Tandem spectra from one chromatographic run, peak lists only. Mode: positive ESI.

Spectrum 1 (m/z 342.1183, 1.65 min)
70-100% | 188.0911, 122.0709
30-70% | 285.1040, 236.0916, 130.0289
10-30% | 285.1296, 172.0956, 112.9806, 227.0361, 284.7382, 135.8777, 158.1474, 168.8478, 221.1119, 85.0872, 95.0403, 57.0263

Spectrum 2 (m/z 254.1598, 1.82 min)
70-100% | 236.0566, 236.0918, 236.1636
30-70% | 206.8188, 131.9937, 236.1285, 97.1333, 160.8433, 117.0169, 88.1220, 58.9929, 79.0577, 52.0252, 55.0435

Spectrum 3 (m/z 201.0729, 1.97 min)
70-100% | 201.0716
10-30% | 173.0948
0-10% | 177.0687, 145.0630, 159.0799, 173.0587, 128.0674, 125.8691, 145.1001, 129.1466, 69.0673, 154.0674, 122.0895, 81.0569, 84.0879, 50.0624, 81.9722

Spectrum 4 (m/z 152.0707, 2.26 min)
70-100% | 152.0695
0-10% | 110.0595, 124.0756, 92.0488

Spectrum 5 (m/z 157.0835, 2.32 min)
70-100% | 157.0838
0-10% | 113.0232, 142.0781, 144.9645, 129.0688, 151.9591, 115.9630, 133.9491, 126.9549, 97.0639, 133.9733, 97.0273, 152.0208, 125.0219, 146.8832, 99.0066, 128.0084, 52.9893

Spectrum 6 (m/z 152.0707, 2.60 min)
70-100% | 152.0697
0-10% | 124.0757, 110.0596, 81.0694

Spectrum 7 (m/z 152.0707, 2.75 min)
70-100% | 152.0705
0-10% | 110.0600, 124.0753

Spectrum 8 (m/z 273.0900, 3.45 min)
70-100% | 213.0726
30-70% | 228.1573, 157.0097, 157.0825, 129.0510, 227.0864, 185.0927, 213.0877
10-30% | 66.8818, 189.9775, 255.1347, 101.9754, 71.0372

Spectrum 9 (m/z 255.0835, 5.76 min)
70-100% | 255.0825
10-30% | 209.0958
0-10% | 195.1008, 227.1071, 191.1068, 227.0699, 209.1324, 227.1424, 211.0375, 149.0972, 152.9300, 141.8483, 213.9241, 77.9716, 192.2154, 109.0128, 209.1167, 191.0875, 79.0230, 117.1086, 77.0168, 56.0204

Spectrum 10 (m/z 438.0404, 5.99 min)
70-100% | 266.1379
30-70% | 252.1223, 296.1120
10-30% | 238.1063, 192.1012, 248.1271, 206.1167, 311.1361, 220.1319
0-10% | 191.1057, 173.0962, 178.0855, 265.1294, 87.0312, 166.0976, 112.0384, 234.1112, 264.1218, 93.0691, 251.1144, 151.0620, 174.0901, 220.0952, 152.0697, 100.0384, 293.1237, 310.1276, 126.0541

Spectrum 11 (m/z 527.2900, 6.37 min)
70-100% | 527.2927
10-30% | 526.2903

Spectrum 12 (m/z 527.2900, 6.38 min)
70-100% | 527.2930
10-30% | 526.2908

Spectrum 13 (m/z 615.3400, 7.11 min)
70-100% | 615.3450
10-30% | 614.3423

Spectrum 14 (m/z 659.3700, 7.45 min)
70-100% | 659.3711
0-10% | 611.3821, 584.4171, 98.9099, 131.8702, 505.4707, 595.3289, 459.0819, 541.8458, 218.0487, 148.8311, 171.9904, 70.0396, 53.9727, 428.7108, 338.3698

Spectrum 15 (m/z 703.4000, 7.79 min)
70-100% | 703.3973
0-10% | 135.0296, 566.4005, 103.0606, 157.1911, 182.7875

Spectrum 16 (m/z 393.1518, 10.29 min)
70-100% | 393.1560, 193.0493
30-70% | 149.0231
10-30% | 277.0682
0-10% | 157.0042, 137.1293, 147.1545, 154.9724, 291.9949, 248.0125, 259.8777, 129.1594, 73.0761

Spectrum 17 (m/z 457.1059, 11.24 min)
70-100% | 457.1049
30-70% | 329.1933
10-30% | 155.0682, 313.1987, 271.1514, 255.1561
0-10% | 139.0728, 213.1096, 97.0258, 273.1671, 229.1187, 193.0491, 197.1143, 86.9160, 206.0778, 79.0118, 187.9970, 66.0867, 190.0162, 189.0519, 119.9337, 199.0948, 445.0599, 112.9997, 84.8951, 441.1360, 102.0358

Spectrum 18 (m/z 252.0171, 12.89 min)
70-100% | 229.0005
30-70% | 247.0101
10-30% | 164.1684, 74.9872, 164.0422

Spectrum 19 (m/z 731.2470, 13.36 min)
70-100% | 603.3335
30-70% | 437.2354, 465.2313
10-30% | 463.2483
0-10% | 580.3999, 534.8054, 232.2657, 410.7527, 332.2049, 306.9091, 296.1822, 426.3214, 133.9950, 699.5881, 81.0018, 56.0099, 569.2726, 120.8779, 430.9980

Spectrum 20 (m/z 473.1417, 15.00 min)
70-100% | 473.1412
30-70% | 375.1411, 375.0686
10-30% | 277.0687
0-10% | 259.0108, 241.0002, 259.8118, 149.0226, 166.1543, 87.0639, 405.0032, 372.0205, 154.0117, 429.7289, 333.2628, 105.8607, 118.0684, 65.0178, 462.9106

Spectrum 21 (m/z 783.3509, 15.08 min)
70-100% | 495.3649
30-70% | 477.3541
10-30% | 655.4361, 435.3430
0-10% | 201.0729, 417.3323, 463.3399, 437.3204, 419.3101, 183.0639, 446.0344, 623.2785

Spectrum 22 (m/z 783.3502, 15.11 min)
70-100% | 495.3645
10-30% | 477.3539, 655.4372, 435.3430
0-10% | 201.0735, 463.3383, 437.3211, 417.3340, 183.0625, 595.4192, 419.3123, 407.2294, 175.1447, 429.2728

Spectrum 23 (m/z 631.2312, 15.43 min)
70-100% | 503.3185
30-70% | 631.2311
10-30% | 139.0726, 213.1100, 447.2934, 155.0675, 131.0693, 329.1908
0-10% | 313.1977, 487.3215, 445.2767, 271.1510, 59.0488, 132.0735, 371.2387, 97.0255, 423.2464, 278.7641, 517.8775, 624.2081, 409.3229, 387.2340, 126.1104, 526.5057, 533.0777, 306.3770, 156.1624, 374.6653

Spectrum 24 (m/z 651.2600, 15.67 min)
70-100% | 337.1234, 338.1261, 336.1202
0-10% | 508.3428, 308.0896, 58.0887, 309.0935, 91.8683, 207.2200

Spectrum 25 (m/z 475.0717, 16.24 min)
70-100% | 313.1983
10-30% | 475.0716, 383.0687, 213.1096, 255.1564
0-10% | 139.0727, 155.0676, 197.1146, 311.1812, 291.1330, 97.0258, 271.1497, 172.0710, 439.0977, 347.1577, 59.0491

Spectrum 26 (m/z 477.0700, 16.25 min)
70-100% | 313.1981
10-30% | 477.0688, 383.0678, 213.1095, 255.1563
0-10% | 155.0679, 139.0725, 315.2042, 311.1813, 97.0254, 271.1515, 439.0941, 197.1140, 83.1021, 59.0489, 297.0597, 293.1298, 357.8374, 198.1294, 161.0240, 50.0809, 134.1538, 156.8358, 149.1897, 285.8450, 92.8670, 61.0938

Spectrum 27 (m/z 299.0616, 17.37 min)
70-100% | 285.0267
30-70% | 283.0489, 240.2322, 137.0927, 286.7581, 192.9779, 99.0907, 65.9745, 114.9017, 57.0172, 66.0973, 93.9556

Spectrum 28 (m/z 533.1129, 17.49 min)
70-100% | 371.2399
10-30% | 533.1122, 313.1985, 139.0729
0-10% | 441.1081, 155.0676, 271.1519, 369.2233, 349.1749, 255.1546, 213.1073, 190.9993, 344.7068, 510.1336, 88.9727, 292.0550, 380.1999, 103.0848, 317.9452, 137.9716, 123.1452, 51.9994, 52.0095, 83.0975

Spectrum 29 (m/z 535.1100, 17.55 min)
70-100% | 371.2397
10-30% | 535.1093, 313.1972, 139.0727
0-10% | 373.2457, 441.1092, 271.1510, 155.0681, 369.2245, 255.1550, 351.1711, 329.1935, 213.1089, 97.0254, 374.9837, 313.7352, 206.8409, 67.0533, 519.8002, 480.5438, 117.0509, 52.0696, 104.0760, 154.0088

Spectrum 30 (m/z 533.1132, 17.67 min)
70-100% | 371.2401
10-30% | 313.1983, 533.1129, 155.0678
0-10% | 271.1514, 139.0727, 441.1104, 369.2249, 255.1568, 349.1752, 329.1928, 213.1097, 97.0257, 230.1128, 405.2024, 497.1352

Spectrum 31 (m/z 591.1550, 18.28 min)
70-100% | 429.2815
10-30% | 371.2395, 591.1553, 213.1097, 139.0724
0-10% | 427.2676, 499.1522, 329.1937, 313.1993, 197.1148, 155.0680, 387.2406, 463.2412, 271.1497, 407.2145, 560.4784, 387.7953, 246.7794, 566.2844, 514.7213, 134.9350, 97.0259, 106.8496, 58.9164, 170.2089, 90.0021, 71.8912

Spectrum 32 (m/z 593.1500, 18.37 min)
70-100% | 429.2816
10-30% | 371.2399, 593.1523, 431.2877, 213.1093
0-10% | 329.1925, 139.0728, 155.0677, 499.1504, 427.2654, 313.1986, 197.1146, 387.2378, 409.2168, 97.0249, 271.1491, 465.2351, 373.2433, 555.1732, 255.1553, 172.0684, 342.9138, 302.0069

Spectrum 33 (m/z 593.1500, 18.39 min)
70-100% | 429.2813
10-30% | 371.2396, 593.1518, 139.0728, 431.2871, 213.1095
0-10% | 155.0674, 329.1927, 499.1512, 427.2659, 313.1982, 197.1142, 409.2138, 387.2339, 465.2356, 271.1504, 97.0254, 255.1551, 172.0698, 373.2463, 555.1770

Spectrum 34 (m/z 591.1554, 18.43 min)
70-100% | 429.2820
10-30% | 371.2403, 591.1553, 213.1095
0-10% | 139.0729, 155.0678, 329.1931, 427.2664, 499.1533, 313.1982, 197.1149, 407.2171, 387.2357, 271.1513, 463.2428, 97.0257, 430.2847, 172.0706, 555.1776, 255.1566

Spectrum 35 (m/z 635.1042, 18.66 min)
70-100% | 429.2812
10-30% | 371.2392, 149.0230
0-10% | 213.1090, 499.1544, 507.2530, 139.0717, 155.0669, 313.1966, 255.0816, 225.0727, 329.1917, 427.2645, 235.0948, 509.9454, 229.1089, 171.1075, 271.1504, 399.0526, 631.1011, 55.0393, 288.8590, 380.2797, 109.0861, 60.9583, 170.9885, 261.8863, 218.7574

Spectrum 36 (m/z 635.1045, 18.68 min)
70-100% | 429.2812
10-30% | 371.2383, 507.2558
0-10% | 329.1920, 213.1081, 139.0716, 225.0716, 499.1514, 391.1707, 255.0805, 293.1717, 387.2337, 197.1130, 149.0222, 155.0667, 297.9822, 200.1031, 451.1624, 61.0037, 370.2286, 187.9382, 80.9362, 187.9655, 176.7881, 76.9527, 186.2322, 65.9078, 316.0673

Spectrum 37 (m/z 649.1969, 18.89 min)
70-100% | 487.3237
10-30% | 429.2821, 139.0728, 649.1967, 271.1512
0-10% | 155.0678, 387.2348, 485.3075, 371.2399, 213.1098, 255.1559, 557.1922, 445.2771, 465.2543, 521.2861, 329.1931, 197.1141, 230.1118, 97.0252, 613.2183, 313.1958

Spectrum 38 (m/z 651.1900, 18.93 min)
70-100% | 487.3231
10-30% | 429.2815, 489.3288, 139.0728, 651.1941, 271.1510
0-10% | 155.0675, 387.2342, 485.3085, 371.2389, 213.1095, 467.2567, 255.1564, 557.1969, 523.2800, 329.1927, 445.2790, 197.1132, 230.1109, 313.1950, 97.0249, 431.2858, 199.2199, 523.3948

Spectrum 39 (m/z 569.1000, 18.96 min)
70-100% | 441.1878
10-30% | 149.0233, 235.0961, 303.0835, 85.0644
0-10% | 163.0720, 167.1054, 109.0639, 189.0868, 149.0946, 131.0843, 298.0379, 226.0799, 69.0695, 197.8222, 211.1507, 344.2813, 382.4559, 489.3382, 97.0947, 312.8479, 275.0869, 107.0852, 84.0286, 71.0873, 101.0714, 112.1275, 68.0020

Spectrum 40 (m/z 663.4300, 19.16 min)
70-100% | 663.4346
0-10% | 495.2412, 621.3958, 315.3047, 121.9420, 311.2099, 91.0537, 607.1121, 619.4915, 191.1100, 618.2680, 220.1313, 377.7982, 252.8308, 57.9662, 85.8756

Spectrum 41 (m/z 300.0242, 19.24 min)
70-100% | 173.1197
30-70% | 158.0963, 300.0242
0-10% | 131.0730, 205.1093, 144.0810, 269.9780, 172.1120

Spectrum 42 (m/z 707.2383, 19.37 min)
70-100% | 545.3651
10-30% | 487.3237, 139.0728, 707.2398, 213.1094, 445.2760
0-10% | 155.0678, 329.1947, 543.3507, 429.2817, 271.1511, 387.2364, 197.1147, 503.3174, 313.1974, 255.1573, 523.2988, 579.3271, 615.2325, 230.1117, 371.2417, 311.1824, 172.0699, 214.1156, 260.1590, 677.2764, 657.1870, 97.0254

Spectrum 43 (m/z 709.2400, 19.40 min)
70-100% | 545.3647
10-30% | 487.3228, 709.2371, 547.3719, 139.0728, 213.1096
0-10% | 329.1933, 543.3486, 445.2764, 155.0682, 429.2799, 271.1492, 197.1127, 581.3219, 503.3141, 387.2334, 525.2904, 313.1959, 615.2304, 489.3251, 255.1542, 272.1581, 652.3929, 371.2394, 510.6731, 111.9824, 73.9584, 196.9506

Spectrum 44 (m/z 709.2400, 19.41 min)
70-100% | 545.3654
10-30% | 487.3238, 547.3716, 139.0729, 709.2354, 213.1096
0-10% | 155.0679, 445.2758, 329.1937, 543.3493, 271.1515, 429.2797, 197.1133, 313.1985, 387.2318, 525.2953, 503.3176, 489.3266, 581.3203, 255.1574, 272.1579, 546.3594, 615.2340, 214.1150, 541.3932, 97.0254, 206.1949, 107.9243

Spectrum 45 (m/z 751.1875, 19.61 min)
70-100% | 545.3645
10-30% | 487.3235, 139.0727
0-10% | 213.1093, 155.0673, 445.2764, 429.2814, 329.1919, 543.3469, 197.1143, 313.1974, 615.2390, 751.1907, 371.2378, 132.0537, 738.3323, 109.0958, 315.8658, 595.9767, 331.9567, 316.1970, 89.9045, 66.9992

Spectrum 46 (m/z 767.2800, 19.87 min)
70-100% | 603.4060
10-30% | 605.4091, 767.2720, 545.3690, 139.0722, 155.0681, 213.1091, 271.1505, 503.3151
0-10% | 387.2317, 197.1136, 329.1918, 601.3876, 583.3414, 547.3737, 445.2714, 561.3580, 230.1110, 487.3184, 639.3656, 510.4642, 416.6658, 144.9355, 142.1106, 82.9895, 117.8922, 288.1343, 223.8639

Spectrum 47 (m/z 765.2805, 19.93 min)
70-100% | 603.4067
30-70% | 545.3666
10-30% | 155.0676, 271.1508, 601.3878, 765.2762, 387.2356, 503.3177, 487.3209, 139.0722
0-10% | 561.3578, 230.1112, 736.7493, 168.9643, 722.8772, 627.4547, 352.6920, 417.2135, 213.1100, 357.1450, 59.9750

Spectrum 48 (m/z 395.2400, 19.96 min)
70-100% | 395.2390
10-30% | 137.1318
0-10% | 95.0850, 218.1828, 178.9611, 99.1329, 376.9823, 210.1033, 87.9035, 199.9841, 388.0905, 317.9546, 195.2173, 108.1428, 58.9183, 78.8938, 74.0543

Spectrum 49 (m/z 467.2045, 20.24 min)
70-100% | 198.9644, 355.0793
30-70% | 311.0893, 242.9543
10-30% | 467.2055
0-10% | 224.9444, 211.9375, 216.9747, 316.0895, 87.0344, 273.1069, 62.9815, 411.2190, 72.8941, 123.0956, 239.2561, 58.9884

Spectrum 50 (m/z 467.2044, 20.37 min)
70-100% | 198.9643, 355.0791, 311.0891
30-70% | 242.9541
10-30% | 467.2035
0-10% | 62.9816, 224.9446, 216.9752, 176.9837, 102.0293, 460.3236, 165.0880, 90.0283, 406.3003, 334.0677, 370.8933, 147.0717

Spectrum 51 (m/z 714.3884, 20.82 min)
70-100% | 369.1820
30-70% | 313.1194, 181.0258
10-30% | 283.1093, 557.2045, 83.0488, 245.0934, 613.2677
0-10% | 189.0306, 227.0467, 257.0573, 241.0626, 297.1245, 501.1433, 383.1978, 147.1165, 353.1872, 327.1338, 175.0145, 199.0352, 239.0450, 295.1076, 669.3306, 339.1684, 650.8019

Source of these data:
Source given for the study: environmental samples
Instrument: Q Exactive
Preparation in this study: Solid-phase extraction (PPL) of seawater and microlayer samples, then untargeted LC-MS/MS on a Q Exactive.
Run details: material: sea surface microlayer; setting: seaspray mesocosm; extract: solid-phase extraction (PPL)
Dataset: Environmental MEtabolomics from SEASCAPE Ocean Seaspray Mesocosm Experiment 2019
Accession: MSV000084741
